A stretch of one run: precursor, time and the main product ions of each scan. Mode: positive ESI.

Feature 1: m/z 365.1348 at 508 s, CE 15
148.0586 / 4
152.9548 / 5
181.0263 / 4
184.8926 / 4
189.0204 / 4
287.7824 / 4
346.2787 / 6
350.2411 / 5
361.3669 / 7
365.1346 / 100

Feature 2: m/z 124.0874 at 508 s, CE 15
123.9142 / 71
124.0868 / 100

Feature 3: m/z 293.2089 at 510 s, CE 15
182.1050 / 34
187.1090 / 100
196.0860 / 43
220.0889 / 43
226.2145 / 45
230.0787 / 53
248.1126 / 49
265.1095 / 32

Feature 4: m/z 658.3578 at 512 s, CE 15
184.8886 / 24
271.7865 / 19
336.9854 / 18
397.4772 / 27
414.6805 / 17
441.0286 / 20
470.6629 / 20
555.6979 / 14
563.2664 / 14
658.3560 / 100

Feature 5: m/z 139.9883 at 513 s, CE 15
102.0555 / 62
102.6929 / 100
115.7241 / 47

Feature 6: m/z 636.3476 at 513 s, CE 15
253.0038 / 26
315.8840 / 29
342.8371 / 31
373.7943 / 31
388.0975 / 28
396.2011 / 40
397.8001 / 25
530.9355 / 41
551.3073 / 44
636.3436 / 100

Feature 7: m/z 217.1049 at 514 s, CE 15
107.0853 / 26
128.0640 / 67
136.0210 / 31
138.0794 / 53
144.0811 / 33
149.0811 / 38
160.1008 / 26
174.0833 / 100
174.0920 / 36
217.1069 / 34

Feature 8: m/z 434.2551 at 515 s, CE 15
124.0939 / 17
124.9558 / 18
214.0298 / 20
221.8864 / 17
245.7261 / 16
285.0562 / 30
313.2554 / 29
372.4536 / 22
426.4817 / 25
434.2613 / 100

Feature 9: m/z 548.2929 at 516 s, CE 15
184.8868 / 21
234.9171 / 19
244.8908 / 14
259.8892 / 17
332.8755 / 14
335.4171 / 15
386.4720 / 17
387.8022 / 14
535.7173 / 18
548.2903 / 100

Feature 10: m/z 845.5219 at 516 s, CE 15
372.1216 / 38
378.7931 / 31
386.7475 / 42
599.7302 / 80
646.9816 / 33
708.6368 / 33
721.4385 / 46
825.6465 / 65
845.5125 / 50
845.5312 / 100

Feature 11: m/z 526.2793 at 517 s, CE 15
182.9599 / 29
241.0820 / 31
254.9075 / 55
262.8675 / 41
313.3358 / 29
360.1378 / 30
369.2391 / 39
512.2299 / 31
526.2725 / 47
526.2859 / 100

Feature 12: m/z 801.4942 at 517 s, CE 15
285.0929 / 69
328.9157 / 69
329.9301 / 73
458.9070 / 82
623.6042 / 89
658.3935 / 100
665.1290 / 89
755.2880 / 73
785.2557 / 91
801.4938 / 80

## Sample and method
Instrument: Waters SYNAPT G2-S
